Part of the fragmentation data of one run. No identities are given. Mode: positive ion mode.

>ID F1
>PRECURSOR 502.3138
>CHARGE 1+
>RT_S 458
Product m/z, Int.
361.2448, 33
415.1626, 6
426.1411, 4
445.2431, 4
459.2635, 5
460.7915, 15
461.9896, 7
466.1481, 4
467.3155, 6
472.2609, 8
484.2375, 50
485.3041, 100
493.7084, 19

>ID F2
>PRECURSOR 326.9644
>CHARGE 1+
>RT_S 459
Product m/z, Int.
133.0203, 5
175.0041, 7
233.1226, 8
251.0079, 70
253.1217, 7
255.1269, 6
256.2431, 12
257.0692, 5
267.0445, 5
269.1184, 13
271.1565, 5
281.1608, 22
283.1813, 5
285.2326, 5
291.1817, 6
297.0359, 5
308.1745, 11
309.1397, 100
310.1586, 7

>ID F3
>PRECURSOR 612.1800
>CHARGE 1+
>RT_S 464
Product m/z, Int.
283.1714, 6
355.0565, 73
356.0676, 49
357.0285, 100
372.2099, 7
373.1845, 8
490.9733, 5
498.0760, 8
499.1323, 6
571.0042, 6
576.4497, 9
577.2101, 19
579.2299, 10
582.2396, 9
593.5746, 5
594.3340, 57
595.1882, 50
596.1027, 11
599.9703, 5
600.7872, 16
603.1078, 10
603.8705, 5

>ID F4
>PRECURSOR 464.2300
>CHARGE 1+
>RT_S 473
Product m/z, Int.
255.1627, 5
288.2386, 5
302.1029, 4
329.0430, 6
339.2399, 43
382.2919, 7
402.3715, 4
404.0413, 9
408.1698, 20
411.2840, 6
420.1725, 7
421.4058, 5
422.9570, 8
428.2004, 8
429.1823, 15
445.4628, 6
446.2117, 100
447.1784, 96
455.3330, 5
455.9889, 19

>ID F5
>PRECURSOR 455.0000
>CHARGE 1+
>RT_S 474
Product m/z, Int.
341.1247, 15
353.2329, 5
360.1123, 14
361.1344, 13
375.0194, 33
385.3359, 5
395.2093, 66
399.2154, 4
408.2892, 5
409.2277, 10
411.1915, 19
412.1969, 9
419.3110, 10
420.1775, 8
425.2220, 100
426.2641, 7
433.7052, 5
436.2690, 27
437.2409, 79
438.2606, 17
439.0015, 6
446.1311, 11

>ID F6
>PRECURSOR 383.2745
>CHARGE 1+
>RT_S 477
Product m/z, Int.
165.0452, 28
209.0658, 26
247.1320, 12
269.1565, 100
313.1314, 49
337.1740, 6
365.1846, 6

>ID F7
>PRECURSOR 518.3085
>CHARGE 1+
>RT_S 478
Product m/z, Int.
377.3197, 9
404.1190, 9
416.2411, 9
431.1909, 48
442.1734, 45
455.2430, 14
458.1915, 13
459.2443, 9
461.3575, 8
462.4139, 13
472.3398, 9
477.0169, 21
477.9462, 29
482.3065, 14
483.1962, 33
488.3688, 22
500.1812, 96
501.2098, 100
502.0233, 9
507.1729, 18
509.5678, 25
510.3010, 10

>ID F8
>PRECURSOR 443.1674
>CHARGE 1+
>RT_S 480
Product m/z, Int.
111.0502, 4
119.0406, 67
132.9707, 15
158.8819, 19
163.0471, 11
279.0940, 13
291.0515, 19
293.0612, 20
309.0461, 88
309.7464, 5
323.0272, 6
383.1684, 9
401.9566, 13
407.1864, 5
413.2074, 26
425.1181, 100
426.1315, 9
434.2521, 5
435.0167, 6

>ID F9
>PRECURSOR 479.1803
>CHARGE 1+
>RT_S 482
Product m/z, Int.
119.0338, 80
211.0846, 5
251.0969, 53
279.0907, 48
343.1147, 12
345.1350, 10
359.2047, 4
361.0689, 41
365.1482, 10
397.1325, 51
419.0767, 14
423.1555, 4
437.1068, 5
438.8684, 5
443.2967, 5
444.1705, 7
449.2758, 8
461.0863, 100
462.0502, 37
462.9156, 7
470.2307, 5
470.8622, 4

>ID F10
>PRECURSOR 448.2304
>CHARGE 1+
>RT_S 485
Product m/z, Int.
315.1175, 15
389.1497, 11
393.0729, 100
403.2095, 6
413.2265, 7
419.3274, 7
431.2232, 41
432.2092, 69
433.2313, 9
440.1627, 6

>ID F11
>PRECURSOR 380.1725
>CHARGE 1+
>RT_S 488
Product m/z, Int.
107.9664, 13
135.0892, 9
149.0361, 9
167.2150, 7
180.9795, 54
198.9633, 9
198.9893, 23
233.1483, 10
242.9540, 22
265.1744, 39
266.1781, 10
283.7813, 7
299.0161, 100
309.2017, 44
310.2045, 9
358.0269, 9

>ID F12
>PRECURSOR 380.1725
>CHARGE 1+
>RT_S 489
Product m/z, Int.
280.9579, 11
362.3127, 19
363.1082, 100

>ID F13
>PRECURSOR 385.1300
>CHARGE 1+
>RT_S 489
Product m/z, Int.
165.0877, 100
166.0802, 8
166.0920, 43
202.9613, 26
209.1138, 12
210.1178, 8
220.9718, 61
247.1655, 4
248.1693, 9
263.0442, 5
269.1709, 23
270.1744, 36
314.2007, 4
338.2367, 5

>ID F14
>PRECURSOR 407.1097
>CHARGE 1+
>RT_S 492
Product m/z, Int.
198.9640, 26
242.9537, 61
281.0422, 7
325.0316, 100
407.1097, 62

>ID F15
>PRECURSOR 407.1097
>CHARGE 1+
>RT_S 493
Product m/z, Int.
273.0730, 5
324.9992, 100
347.1494, 4
351.1867, 7
361.1999, 7
371.3002, 4
379.2866, 5
389.1176, 56
390.1633, 10
398.8090, 4
407.1139, 15

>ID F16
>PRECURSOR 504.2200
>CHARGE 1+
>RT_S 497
Product m/z, Int.
431.1890, 8
469.2143, 8
486.3160, 10
487.2006, 100

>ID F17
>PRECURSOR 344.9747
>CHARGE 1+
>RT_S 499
Product m/z, Int.
241.1339, 15
242.1533, 4
285.1382, 11
289.1643, 9
299.1900, 6
309.1260, 13
310.2076, 5
313.2282, 6
314.9777, 8
326.1933, 10
327.1363, 100
328.1102, 23
329.0084, 10

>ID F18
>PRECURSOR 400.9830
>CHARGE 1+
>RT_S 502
Product m/z, Int.
119.0851, 33
120.0884, 19
195.1368, 2
233.1497, 3
254.9470, 3
281.1739, 2
285.1216, 2
287.1372, 2
331.1635, 3
369.0522, 14
387.0628, 17
400.9828, 100

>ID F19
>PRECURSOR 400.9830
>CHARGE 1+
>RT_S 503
Product m/z, Int.
119.0134, 63
120.0090, 38
201.0414, 8
236.9386, 11
265.0448, 37
281.1081, 5
287.0387, 8
301.1381, 5
318.9854, 100
329.1638, 8
331.2518, 8
336.9984, 7
345.0926, 41
355.1706, 7
357.1664, 5
365.2804, 11
369.0439, 68
371.2326, 13
382.2480, 12
383.1854, 76
384.1268, 9
386.0258, 20

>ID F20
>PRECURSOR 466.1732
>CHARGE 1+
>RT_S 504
Product m/z, Int.
126.0513, 5
130.0791, 6
203.8928, 7
274.1314, 6
278.0306, 6
294.3129, 11
309.0471, 7
337.0186, 21
393.0833, 100
449.1407, 6

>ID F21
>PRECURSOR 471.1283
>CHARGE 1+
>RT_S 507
Product m/z, Int.
119.1349, 26
221.2338, 12
357.1011, 12
371.3183, 21
381.1181, 10
397.2727, 6
401.2440, 35
409.1796, 7
411.2508, 13
413.0835, 8
415.2550, 10
425.2829, 14
427.2527, 12
428.2527, 6
441.2263, 57
443.2801, 13
452.5233, 13
453.2054, 100
454.1681, 47
455.0173, 6
461.8562, 22
462.7739, 12

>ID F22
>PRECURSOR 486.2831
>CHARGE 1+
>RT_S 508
Product m/z, Int.
102.1270, 54
119.0850, 100
133.0113, 32
147.1186, 30
177.0885, 32
203.0645, 32
214.2452, 33
226.0877, 31
227.7642, 29
229.7856, 36
242.0076, 31
263.0450, 73
315.0155, 61
342.0927, 28
390.2434, 51
457.6708, 26

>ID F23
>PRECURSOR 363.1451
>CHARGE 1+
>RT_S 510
Product m/z, Int.
107.0485, 4
121.0282, 8
135.0439, 4
147.0432, 17
151.0721, 7
165.0538, 5
191.1059, 25
233.1492, 9
251.0457, 85
269.0792, 15
281.1702, 8
293.0847, 5
293.1709, 8
307.1079, 69
317.2072, 5
326.9648, 7
344.9745, 45
345.0746, 12
363.1417, 100

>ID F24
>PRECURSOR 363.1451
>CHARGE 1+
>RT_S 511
Product m/z, Int.
99.0980, 5
149.0204, 7
195.0783, 5
241.0853, 13
247.1246, 18
265.1600, 5
269.0395, 14
293.1746, 7
303.1427, 5
305.1371, 4
307.1158, 87
317.2073, 13
319.2296, 8
321.2295, 6
327.0645, 31
328.9839, 6
331.2048, 6
333.2553, 7
335.2533, 5
345.1166, 100
346.1937, 11
354.0112, 5

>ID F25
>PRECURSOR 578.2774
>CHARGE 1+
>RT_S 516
Product m/z, Int.
158.9158, 12
239.1743, 15
265.2155, 29
266.3305, 8
321.2848, 11
393.2004, 12
443.0617, 8
445.1494, 10
469.2985, 13
497.3705, 18
515.3275, 11
525.3187, 21
532.1995, 12
533.4730, 12
534.3978, 15
535.2192, 7
542.2672, 8
543.2798, 100
560.3107, 95
561.2905, 91
569.1324, 14
569.8148, 23

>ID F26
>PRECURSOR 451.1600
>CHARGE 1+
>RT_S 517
Product m/z, Int.
387.1841, 41
394.0769, 10
395.0880, 100
433.1712, 50
434.1870, 7

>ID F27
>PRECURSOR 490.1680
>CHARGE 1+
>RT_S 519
Product m/z, Int.
119.0500, 36
133.0616, 12
219.1581, 8
220.2240, 8
279.1323, 7
340.1353, 11
396.1884, 11
413.2002, 65
414.2848, 11
427.2798, 10
430.2604, 8
431.3044, 45
434.3195, 11
444.1795, 27
445.2961, 9
454.5436, 7
455.2758, 23
460.3528, 7
472.2346, 93
473.1897, 100
473.8761, 15
481.4933, 22

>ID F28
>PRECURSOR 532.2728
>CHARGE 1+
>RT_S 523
Product m/z, Int.
413.2137, 6
441.2126, 16
453.2569, 12
459.2867, 6
471.2845, 6
497.2739, 84
514.4316, 14
515.2745, 100

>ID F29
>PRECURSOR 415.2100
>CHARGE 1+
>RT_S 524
Product m/z, Int.
119.0365, 100
126.9987, 7
133.0128, 6
277.0587, 8
279.1120, 4
295.0815, 28
397.1943, 17

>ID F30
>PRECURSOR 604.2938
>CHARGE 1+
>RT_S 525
Product m/z, Int.
469.2605, 9
485.2198, 9
487.2493, 5
513.1978, 33
525.2732, 9
531.1859, 9
543.3036, 12
569.2673, 100
569.9309, 4
586.4741, 6
587.2899, 51

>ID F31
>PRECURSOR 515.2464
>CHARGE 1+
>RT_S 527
Product m/z, Int.
119.0850, 32
133.0643, 9
135.0797, 5
167.1059, 17
177.0903, 5
181.0857, 5
185.1166, 21
195.1007, 42
203.1268, 11
213.1116, 5
221.1501, 11
233.1506, 6
303.1422, 21
313.1638, 5
347.1398, 21
397.2209, 6
403.2014, 100
413.1794, 7
415.2368, 8
455.2349, 8
459.2639, 21
497.2338, 6

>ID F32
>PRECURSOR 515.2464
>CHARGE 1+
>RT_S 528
Product m/z, Int.
303.0929, 39
313.2074, 5
397.2083, 20
401.1853, 5
403.1385, 8
413.1582, 18
415.1824, 33
421.1669, 5
455.1581, 11
459.2383, 85
469.3120, 15
471.3172, 8
473.9746, 5
479.2267, 7
480.2106, 7
485.0810, 19
487.1191, 5
496.2858, 6
497.2072, 100
498.0809, 29
506.4265, 14
515.2403, 13

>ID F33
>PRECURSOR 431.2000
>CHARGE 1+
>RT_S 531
Product m/z, Int.
117.0045, 7
119.0307, 100
132.9927, 6
135.0094, 15
223.1121, 21
249.0857, 5
251.1125, 31
263.0418, 4
267.1025, 18
279.0969, 13
280.0854, 8
281.1055, 9
293.0511, 8
311.1240, 22
319.0046, 13
320.1240, 10
320.8997, 14
342.9980, 6
401.2124, 7
412.3662, 5
413.2006, 96

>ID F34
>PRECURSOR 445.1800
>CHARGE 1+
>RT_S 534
Product m/z, Int.
119.0084, 14
132.9994, 6
149.0591, 4
279.0662, 20
295.0529, 9
297.0830, 28
307.1156, 5
311.0641, 6
331.0929, 5
341.0038, 5
389.1320, 7
399.1635, 8
409.2426, 5
413.1250, 4
426.2658, 8
427.1751, 61
428.1583, 24
429.0771, 100

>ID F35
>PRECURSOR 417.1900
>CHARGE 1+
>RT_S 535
Product m/z, Int.
119.0361, 100
119.9504, 16
121.0203, 61
126.9914, 10
132.9879, 8
253.0242, 6
277.1706, 7
279.0952, 19
295.0576, 25
297.0734, 45
347.2101, 7
361.0964, 9
371.2050, 16
373.2372, 6
374.2099, 7
381.1791, 27
389.2895, 9
398.2248, 6
399.1910, 85
400.1938, 78
401.0119, 24
408.2874, 7

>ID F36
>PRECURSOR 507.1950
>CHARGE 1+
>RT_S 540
Product m/z, Int.
427.1536, 52
472.1959, 9
489.2819, 12
490.1942, 100

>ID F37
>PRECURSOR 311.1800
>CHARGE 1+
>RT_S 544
Product m/z, Int.
209.1463, 5
237.1519, 4
255.0961, 25
265.1529, 10
275.1716, 5
279.1507, 6
293.1449, 100

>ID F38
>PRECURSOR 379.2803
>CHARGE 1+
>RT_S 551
Product m/z, Int.
265.1801, 100
303.2152, 14
309.1924, 55
333.2171, 12
349.2182, 6
361.1697, 19
362.1628, 7

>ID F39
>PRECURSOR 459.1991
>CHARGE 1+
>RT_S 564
Product m/z, Int.
119.0649, 41
223.1017, 7
251.1006, 18
267.1918, 7
279.0585, 18
293.0605, 5
339.1603, 11
345.1707, 25
347.3103, 6
385.2803, 12
389.2704, 17
399.2236, 7
403.1988, 55
413.2086, 30
415.1988, 5
423.2589, 11
424.2826, 6
429.3646, 12
431.2012, 7
441.2179, 100
442.2708, 32
450.6649, 9

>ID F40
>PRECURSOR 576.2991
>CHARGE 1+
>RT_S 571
Product m/z, Int.
237.2350, 5
263.1700, 6
265.2177, 6
319.2919, 7
411.2654, 6
435.3376, 7
439.3318, 5
462.0627, 6
485.2159, 7
503.2060, 10
515.4246, 8
523.3183, 4
530.1761, 5
531.4091, 5
532.2766, 4
540.3079, 9
541.2730, 91
546.3508, 7
558.2662, 67
559.2897, 100
560.0043, 6
567.5581, 8

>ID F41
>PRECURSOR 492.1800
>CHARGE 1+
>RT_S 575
Product m/z, Int.
254.1234, 5
279.0622, 7
297.1243, 9
298.2403, 16
341.1601, 4
358.1536, 11
415.2421, 10
429.1703, 9
432.2643, 5
435.3037, 6
436.1709, 8
446.2575, 21
456.2448, 5
457.2414, 20
473.3596, 8
474.2465, 61
475.2265, 100
483.1469, 10
483.7924, 5

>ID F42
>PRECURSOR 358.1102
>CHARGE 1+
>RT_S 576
Product m/z, Int.
133.0363, 5
149.0305, 8
194.0210, 4
269.1100, 5
277.1214, 13
294.1169, 12
295.1200, 53
312.1223, 61
340.1139, 100
341.1602, 11

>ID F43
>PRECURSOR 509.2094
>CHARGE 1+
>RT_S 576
Product m/z, Int.
119.0851, 10
133.0644, 5
226.1789, 6
270.2043, 5
409.1447, 6
424.1682, 100
453.1711, 59
465.1899, 4
509.2118, 65

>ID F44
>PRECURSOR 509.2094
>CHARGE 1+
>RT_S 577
Product m/z, Int.
270.1386, 4
424.1492, 28
429.1486, 8
435.1176, 5
453.1369, 68
463.1421, 9
465.2083, 8
473.2570, 7
474.1749, 26
479.2609, 5
481.1604, 10
490.2504, 7
491.2362, 75
492.1612, 100
500.0571, 4

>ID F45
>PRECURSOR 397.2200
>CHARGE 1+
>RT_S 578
Product m/z, Int.
119.0169, 13
132.9939, 17
155.0817, 5
173.0287, 14
185.0437, 30
195.0550, 20
201.0673, 8
223.1459, 6
247.1522, 6
265.0938, 28
269.1819, 7
279.1897, 8
283.1663, 6
327.1224, 12
337.2369, 5
341.1373, 10
351.2031, 11
355.1548, 7
361.1847, 8
369.1825, 14
379.1624, 100
380.1689, 14

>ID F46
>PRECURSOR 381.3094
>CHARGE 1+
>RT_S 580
Product m/z, Int.
311.2289, 7
328.2540, 19
329.2341, 12
346.2626, 86
347.2413, 13
363.2667, 83
364.2753, 100

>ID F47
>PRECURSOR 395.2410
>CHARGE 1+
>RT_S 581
Product m/z, Int.
173.0954, 5
175.1459, 7
201.0482, 15
203.0861, 7
211.1016, 6
221.1211, 100
235.1715, 7
245.0974, 9
261.2049, 8
277.1525, 40
281.1914, 6
289.1935, 9
295.1770, 8
321.3040, 12
339.1884, 43
347.2266, 10
349.2008, 14
359.2915, 6
363.2935, 5
367.2071, 5
377.2054, 86
378.1903, 9

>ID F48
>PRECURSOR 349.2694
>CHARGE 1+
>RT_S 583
Product m/z, Int.
197.0854, 5
235.1597, 14
279.1949, 100
303.1769, 12
305.2221, 13
317.0895, 16
331.1328, 16

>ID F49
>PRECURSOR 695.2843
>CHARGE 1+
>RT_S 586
Product m/z, Int.
614.2340, 5
632.3296, 6
635.3915, 100
660.4337, 12
677.3511, 16
678.4154, 96

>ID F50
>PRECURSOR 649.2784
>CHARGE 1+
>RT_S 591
Product m/z, Int.
420.1465, 12
512.1813, 41
514.2474, 28
530.1769, 57
532.2637, 17
558.1877, 100
575.3632, 5
576.1924, 89
588.3529, 15
614.2495, 28
631.3257, 16
632.3054, 37

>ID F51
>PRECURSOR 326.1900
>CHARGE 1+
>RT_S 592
Product m/z, Int.
207.0363, 5
225.0845, 25
250.9101, 4
253.0548, 21
269.0987, 5
270.0772, 7
280.1506, 18
281.1461, 75
291.1055, 4
308.1580, 40
309.1352, 100

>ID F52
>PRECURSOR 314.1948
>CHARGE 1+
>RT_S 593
Product m/z, Int.
195.0555, 45
241.0665, 12
253.2045, 5
258.1691, 10
268.1591, 9
270.2116, 5
272.2079, 4
278.1740, 8
279.2267, 8
286.1326, 11
296.1780, 100
297.1436, 42

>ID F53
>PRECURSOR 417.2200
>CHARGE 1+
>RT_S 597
Product m/z, Int.
119.0433, 100
120.0270, 71
121.0392, 20
126.9783, 7
133.0249, 5
278.0718, 5
279.0689, 8
295.0884, 5
296.1006, 18
297.0896, 25
399.2066, 4

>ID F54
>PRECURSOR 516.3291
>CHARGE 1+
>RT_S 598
Product m/z, Int.
229.0624, 29
271.1120, 4
415.2730, 6
440.2758, 9
442.2249, 10
460.2921, 13
470.2594, 10
481.2608, 19
498.2660, 48
499.3270, 100

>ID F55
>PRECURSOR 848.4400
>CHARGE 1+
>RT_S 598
Product m/z, Int.
222.0676, 13
415.2886, 26
416.2448, 47
417.3023, 36
432.2869, 17
433.2989, 28
434.3342, 18
633.1694, 15
649.6642, 48
661.8810, 13
662.6844, 16
663.6768, 74
747.5625, 73
761.6068, 17
767.3840, 18
785.4102, 51
788.3010, 15
805.5771, 19
813.3735, 52
820.0798, 13
830.3228, 100
831.4716, 74

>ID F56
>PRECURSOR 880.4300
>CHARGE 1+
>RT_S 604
Product m/z, Int.
450.2321, 32
665.2704, 100
665.9489, 19
695.6979, 4
711.3856, 6
780.4149, 5
827.5059, 4
834.3607, 5
836.5086, 5
845.5255, 20
862.5109, 15
863.3985, 11
880.4351, 7

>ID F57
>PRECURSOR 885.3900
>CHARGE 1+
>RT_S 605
Product m/z, Int.
283.0724, 10
453.1718, 69
454.1782, 100
455.1921, 72
625.6115, 30
867.3454, 10
868.3307, 5

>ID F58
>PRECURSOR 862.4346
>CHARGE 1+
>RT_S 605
Product m/z, Int.
448.4324, 7
548.2980, 6
647.0458, 9
651.5071, 24
663.6651, 7
677.6194, 44
695.3925, 22
756.5187, 6
775.7319, 6
786.4946, 6
800.5583, 6
802.6441, 11
806.4985, 6
809.5543, 10
818.5804, 17
819.3693, 7
827.3894, 100
832.5185, 10
834.2622, 8
843.8118, 14
844.5154, 70
845.5650, 27

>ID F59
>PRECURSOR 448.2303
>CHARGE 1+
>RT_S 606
Product m/z, Int.
298.1331, 5
393.0888, 23
431.4012, 25
432.2320, 100

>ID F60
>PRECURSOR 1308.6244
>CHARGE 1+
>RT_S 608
Product m/z, Int.
694.2672, 14
756.2543, 32
791.7968, 14
1024.3296, 10
1127.7567, 16
1158.6813, 37
1163.6863, 20
1165.6869, 19
1188.8317, 9
1228.3173, 23
1234.3722, 34
1248.7847, 20
1283.3959, 14
1290.6500, 100

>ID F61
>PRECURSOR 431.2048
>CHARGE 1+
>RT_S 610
Product m/z, Int.
119.0312, 26
133.0835, 4
135.0170, 95
279.0940, 19
280.0576, 12
281.1807, 18
297.0829, 100
413.1603, 43

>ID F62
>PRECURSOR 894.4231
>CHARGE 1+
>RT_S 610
Product m/z, Int.
283.1737, 13
464.1183, 16
480.1956, 12
587.9875, 11
611.5390, 20
633.6666, 19
634.6921, 18
709.6801, 23
743.3431, 17
759.3374, 16
760.3959, 50
794.6497, 27
803.4052, 18
809.4872, 12
827.7808, 16
834.6005, 18
835.4027, 13
841.4523, 21
850.7225, 13
859.4056, 38
876.4982, 89
877.6409, 100

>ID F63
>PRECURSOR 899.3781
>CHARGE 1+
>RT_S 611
Product m/z, Int.
369.2703, 10
453.1691, 100
469.2218, 15
503.2406, 15
528.4276, 9
601.5889, 19
603.2717, 19
619.2634, 15
638.5679, 10
639.5724, 69
714.5868, 13
739.5044, 9
749.5083, 13
793.3243, 14
805.4695, 11
812.4853, 8
827.4742, 18
839.6151, 10
853.4633, 22
855.2434, 14
881.4461, 98
882.5372, 35

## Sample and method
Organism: Homo sapiens
Instrument: LTQ Orbitrap Velos
Preparation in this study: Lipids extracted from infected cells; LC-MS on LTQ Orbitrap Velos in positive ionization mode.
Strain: 2B4
Treatment: icSARS-CoV infection
Material: cells
Time: 72 h post-infection
Method: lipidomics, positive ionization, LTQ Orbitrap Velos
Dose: MOI 5
Project: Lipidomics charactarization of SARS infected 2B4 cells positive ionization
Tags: proteomics
Accession: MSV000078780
